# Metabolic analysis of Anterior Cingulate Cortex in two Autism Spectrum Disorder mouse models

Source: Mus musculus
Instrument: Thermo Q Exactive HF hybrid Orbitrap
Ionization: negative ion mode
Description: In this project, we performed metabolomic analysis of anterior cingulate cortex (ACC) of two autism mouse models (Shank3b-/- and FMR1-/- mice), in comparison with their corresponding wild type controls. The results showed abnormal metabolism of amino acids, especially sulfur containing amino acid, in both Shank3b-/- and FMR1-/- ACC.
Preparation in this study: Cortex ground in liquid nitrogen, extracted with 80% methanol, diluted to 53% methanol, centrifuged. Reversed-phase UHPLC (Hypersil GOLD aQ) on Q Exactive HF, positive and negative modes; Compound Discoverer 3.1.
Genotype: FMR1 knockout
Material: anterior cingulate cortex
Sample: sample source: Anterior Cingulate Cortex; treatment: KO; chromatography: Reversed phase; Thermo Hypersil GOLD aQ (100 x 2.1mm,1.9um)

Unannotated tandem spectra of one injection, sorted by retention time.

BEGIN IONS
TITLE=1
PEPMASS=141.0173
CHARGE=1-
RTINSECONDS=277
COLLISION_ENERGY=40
135.9592 15
124.1754 12
100.2487 12
59.0141 100
54.3612 11
51.3033 11
END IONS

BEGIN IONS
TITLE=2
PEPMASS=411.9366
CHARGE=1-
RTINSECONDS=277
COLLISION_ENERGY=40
299.9079 10
235.9746 60
234.9746 10
205.9544 11
191.9857 11
171.1372 10
128.9259 10
109.0149 11
59.0140 100
END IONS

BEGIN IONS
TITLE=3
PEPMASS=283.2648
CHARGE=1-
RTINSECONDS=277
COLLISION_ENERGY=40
283.2649 100
70.8154 1
END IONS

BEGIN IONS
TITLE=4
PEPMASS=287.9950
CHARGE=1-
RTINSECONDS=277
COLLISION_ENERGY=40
225.7868 8
123.1470 8
89.0129 8
59.0140 100
END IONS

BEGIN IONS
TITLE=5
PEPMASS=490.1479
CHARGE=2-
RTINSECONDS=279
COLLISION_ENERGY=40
473.4759 95
206.3405 100
83.8065 87
83.3766 93
END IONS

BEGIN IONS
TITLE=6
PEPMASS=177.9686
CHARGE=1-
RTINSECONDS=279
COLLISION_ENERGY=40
90.9237 4
59.0140 100
END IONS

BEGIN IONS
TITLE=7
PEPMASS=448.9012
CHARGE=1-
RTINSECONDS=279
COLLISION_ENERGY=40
422.2611 71
403.1935 82
308.3082 78
302.2902 100
153.9159 57
114.0041 74
79.0545 68
62.0642 64
END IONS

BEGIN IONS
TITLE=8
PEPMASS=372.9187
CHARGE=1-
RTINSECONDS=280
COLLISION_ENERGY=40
257.7928 20
236.9755 21
204.0187 17
174.9348 21
59.0140 100
END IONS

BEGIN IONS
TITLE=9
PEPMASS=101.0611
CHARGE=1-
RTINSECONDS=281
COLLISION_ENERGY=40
101.0611 100
58.0666 4
END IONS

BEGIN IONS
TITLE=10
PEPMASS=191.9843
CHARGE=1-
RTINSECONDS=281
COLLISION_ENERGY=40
107.9268 6
59.0140 100
END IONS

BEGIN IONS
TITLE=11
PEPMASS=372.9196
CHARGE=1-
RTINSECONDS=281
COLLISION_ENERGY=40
298.9575 21
205.9241 19
193.9625 21
174.9339 21
172.9539 18
149.1282 22
140.1773 21
115.9207 24
66.0975 18
59.0139 100
END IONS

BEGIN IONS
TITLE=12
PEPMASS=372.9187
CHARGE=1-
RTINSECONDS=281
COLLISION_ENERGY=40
330.9105 18
236.9731 27
193.9628 19
174.9335 22
162.1073 16
59.0141 100
51.9066 15
END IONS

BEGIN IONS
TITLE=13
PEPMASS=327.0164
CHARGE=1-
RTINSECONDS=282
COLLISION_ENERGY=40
226.9014 100
125.8573 100
95.9905 90
88.1104 86
85.1140 84
END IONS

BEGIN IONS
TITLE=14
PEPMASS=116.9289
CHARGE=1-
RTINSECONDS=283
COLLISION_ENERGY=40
116.9288 100
100.9263 2
99.9261 34
END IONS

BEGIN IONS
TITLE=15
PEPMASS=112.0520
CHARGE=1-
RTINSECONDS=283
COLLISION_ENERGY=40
112.0520 100
101.1354 4
62.7602 3
56.1542 3
END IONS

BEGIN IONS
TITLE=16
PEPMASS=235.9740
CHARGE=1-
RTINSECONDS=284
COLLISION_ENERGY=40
235.9740 5
191.9845 8
59.0140 100
END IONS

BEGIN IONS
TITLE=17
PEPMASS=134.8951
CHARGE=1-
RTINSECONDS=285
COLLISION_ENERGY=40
134.8950 100
99.9259 4
END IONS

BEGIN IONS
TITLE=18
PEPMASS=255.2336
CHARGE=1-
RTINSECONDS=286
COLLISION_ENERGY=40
255.2336 100
124.9567 1
END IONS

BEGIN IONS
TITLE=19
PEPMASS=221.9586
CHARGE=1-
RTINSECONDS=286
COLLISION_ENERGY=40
203.6374 8
193.2998 8
177.9682 57
154.8551 7
152.4001 8
149.4898 9
145.6465 8
137.7676 8
59.0140 100
51.8640 8
END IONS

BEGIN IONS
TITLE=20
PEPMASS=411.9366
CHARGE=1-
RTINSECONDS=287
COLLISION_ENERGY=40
302.3069 16
267.9545 11
235.9753 44
234.9764 19
59.0141 100
END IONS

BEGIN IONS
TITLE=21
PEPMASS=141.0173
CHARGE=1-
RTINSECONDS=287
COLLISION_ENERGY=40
101.1360 9
59.0140 100
55.9896 9
END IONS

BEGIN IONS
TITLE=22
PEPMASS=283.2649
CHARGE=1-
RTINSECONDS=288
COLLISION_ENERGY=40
283.2650 100
70.8153 1
END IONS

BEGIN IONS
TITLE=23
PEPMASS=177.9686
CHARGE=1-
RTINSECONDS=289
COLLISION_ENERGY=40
90.9239 5
59.0140 100
END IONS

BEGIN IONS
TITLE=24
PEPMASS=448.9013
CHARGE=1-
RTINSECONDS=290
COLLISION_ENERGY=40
302.2789 95
200.8044 69
146.0265 62
114.1880 100
98.2142 64
73.1309 64
END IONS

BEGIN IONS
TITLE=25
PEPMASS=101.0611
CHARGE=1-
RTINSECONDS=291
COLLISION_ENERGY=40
101.0610 100
57.0344 6
END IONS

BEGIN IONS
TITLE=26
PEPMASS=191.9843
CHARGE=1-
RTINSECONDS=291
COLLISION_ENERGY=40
107.9264 8
59.0140 100
END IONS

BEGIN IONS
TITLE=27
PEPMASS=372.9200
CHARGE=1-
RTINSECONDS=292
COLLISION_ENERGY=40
310.7323 23
236.9728 33
177.9992 21
152.9282 21
115.9206 36
59.0141 100
END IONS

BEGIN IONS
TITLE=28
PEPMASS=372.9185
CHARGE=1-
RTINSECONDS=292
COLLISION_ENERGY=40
320.2961 12
236.9719 15
174.9332 21
121.0204 13
115.9214 15
59.0141 100
END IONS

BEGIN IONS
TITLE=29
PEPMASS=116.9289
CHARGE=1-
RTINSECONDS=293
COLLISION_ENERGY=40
116.9288 100
100.9262 2
99.9261 32
END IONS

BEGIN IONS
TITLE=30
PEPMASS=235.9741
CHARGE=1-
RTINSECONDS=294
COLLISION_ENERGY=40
235.9740 5
191.9845 8
59.0140 100
END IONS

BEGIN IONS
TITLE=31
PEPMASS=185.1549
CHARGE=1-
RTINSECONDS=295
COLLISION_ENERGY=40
185.1559 100
59.0139 20
END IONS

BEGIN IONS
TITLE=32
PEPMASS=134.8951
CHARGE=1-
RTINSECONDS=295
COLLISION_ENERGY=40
134.8950 100
99.9262 7
87.0127 1
END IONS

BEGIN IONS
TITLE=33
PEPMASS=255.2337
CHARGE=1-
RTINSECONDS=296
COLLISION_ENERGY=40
255.2337 100
63.8078 1
END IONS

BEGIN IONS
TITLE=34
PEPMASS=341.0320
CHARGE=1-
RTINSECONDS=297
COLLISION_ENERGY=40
299.0211 100
292.9759 68
285.9748 65
174.9498 64
143.0986 71
71.0026 54
59.0141 63
END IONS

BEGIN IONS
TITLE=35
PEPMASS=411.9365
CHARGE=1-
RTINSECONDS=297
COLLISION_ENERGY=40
302.3041 21
235.9734 50
234.9741 20
233.8661 14
223.2658 12
101.9608 10
99.9257 16
84.9511 12
59.0140 100
END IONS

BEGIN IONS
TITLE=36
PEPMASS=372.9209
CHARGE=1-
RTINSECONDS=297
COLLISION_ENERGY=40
236.9703 27
234.9790 19
115.9208 24
59.0141 100
END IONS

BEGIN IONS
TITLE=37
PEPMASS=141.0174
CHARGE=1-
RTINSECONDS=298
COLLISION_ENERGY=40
121.8131 12
114.1815 13
107.7112 12
105.8144 12
105.2473 12
62.9411 11
59.0140 100
54.2920 11
END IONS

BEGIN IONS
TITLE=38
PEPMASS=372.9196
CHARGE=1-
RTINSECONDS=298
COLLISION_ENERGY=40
332.3949 19
189.8322 22
174.9336 22
59.0140 100
END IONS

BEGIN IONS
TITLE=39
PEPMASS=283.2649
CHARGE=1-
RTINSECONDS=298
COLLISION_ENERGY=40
283.3398 1
283.2649 100
283.1685 1
END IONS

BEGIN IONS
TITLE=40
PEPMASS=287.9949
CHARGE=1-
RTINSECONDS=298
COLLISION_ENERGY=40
281.4650 7
249.9039 8
236.5377 8
203.3871 9
142.2993 8
66.2233 7
59.0140 100
54.2770 7
END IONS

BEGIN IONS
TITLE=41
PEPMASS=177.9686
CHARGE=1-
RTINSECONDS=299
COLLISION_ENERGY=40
59.0140 100
END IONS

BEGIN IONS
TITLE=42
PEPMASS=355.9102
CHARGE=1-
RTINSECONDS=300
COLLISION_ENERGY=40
342.7578 43
302.3077 56
302.2768 63
253.7186 39
250.2706 39
209.1790 50
177.9704 100
167.9221 44
135.9575 66
59.0140 86
END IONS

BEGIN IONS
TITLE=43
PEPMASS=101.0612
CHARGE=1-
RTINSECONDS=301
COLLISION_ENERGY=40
101.0611 100
70.9564 4
END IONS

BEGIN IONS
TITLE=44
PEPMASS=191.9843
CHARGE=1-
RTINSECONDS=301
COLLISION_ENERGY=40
107.9268 6
59.0140 100
END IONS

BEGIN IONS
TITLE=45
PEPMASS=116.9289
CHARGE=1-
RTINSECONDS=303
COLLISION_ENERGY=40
116.9289 100
100.9263 2
99.9261 36
END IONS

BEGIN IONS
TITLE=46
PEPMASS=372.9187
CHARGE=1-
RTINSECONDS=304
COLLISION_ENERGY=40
250.7218 19
236.9740 33
174.9346 24
115.9208 27
59.0142 100
END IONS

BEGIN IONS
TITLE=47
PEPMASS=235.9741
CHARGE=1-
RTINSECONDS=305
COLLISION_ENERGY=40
235.9739 5
191.9845 8
59.0140 100
END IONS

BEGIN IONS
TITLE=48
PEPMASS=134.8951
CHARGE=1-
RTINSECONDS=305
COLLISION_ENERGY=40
134.8950 100
115.8823 1
99.9261 5
92.0258 1
END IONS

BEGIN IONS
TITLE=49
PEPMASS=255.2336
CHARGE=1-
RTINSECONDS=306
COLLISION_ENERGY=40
255.3160 1
255.2337 100
255.1681 2
END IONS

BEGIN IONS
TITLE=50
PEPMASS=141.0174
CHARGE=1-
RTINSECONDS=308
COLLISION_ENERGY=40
114.1857 14
69.1076 10
59.0140 100
54.4591 12
END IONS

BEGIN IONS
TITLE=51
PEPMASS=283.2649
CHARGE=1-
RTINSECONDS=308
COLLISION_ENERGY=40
283.2649 100
151.0264 4
END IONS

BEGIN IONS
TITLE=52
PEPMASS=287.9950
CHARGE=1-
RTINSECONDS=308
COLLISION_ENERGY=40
174.0041 7
145.8613 7
117.2404 7
114.4218 7
61.2996 8
59.0140 100
58.8164 7
54.6628 7
53.6455 7
END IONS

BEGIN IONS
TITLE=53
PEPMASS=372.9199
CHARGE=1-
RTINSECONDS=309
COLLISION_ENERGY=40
236.9724 21
211.3960 20
174.9343 25
108.3223 17
88.3616 16
87.6893 21
77.6656 16
64.5035 16
64.2254 17
59.0139 100
END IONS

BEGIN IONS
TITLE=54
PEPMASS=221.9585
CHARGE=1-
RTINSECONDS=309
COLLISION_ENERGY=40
177.9685 44
76.5476 6
59.0140 100
58.5468 7
55.1205 6
END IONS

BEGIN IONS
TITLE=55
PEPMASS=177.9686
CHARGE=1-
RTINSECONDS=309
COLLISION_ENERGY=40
90.9238 4
59.0140 100
END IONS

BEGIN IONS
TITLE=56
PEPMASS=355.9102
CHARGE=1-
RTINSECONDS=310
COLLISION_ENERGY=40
302.3009 69
241.9237 40
212.9738 44
177.9685 81
135.9579 59
105.1082 45
59.0140 100
END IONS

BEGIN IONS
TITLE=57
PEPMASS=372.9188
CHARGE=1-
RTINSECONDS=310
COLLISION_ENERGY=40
236.9766 24
235.9755 15
115.9211 16
59.0141 100
END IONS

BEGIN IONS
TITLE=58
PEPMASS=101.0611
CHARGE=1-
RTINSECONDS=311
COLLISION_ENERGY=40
101.0611 100
100.9339 24
100.9262 34
99.9261 80
END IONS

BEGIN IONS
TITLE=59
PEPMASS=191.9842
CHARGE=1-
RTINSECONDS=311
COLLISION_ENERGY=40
107.9266 6
59.0140 100
END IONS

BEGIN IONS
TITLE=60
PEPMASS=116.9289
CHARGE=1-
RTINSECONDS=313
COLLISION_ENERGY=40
116.9289 100
100.9262 2
99.9261 34
END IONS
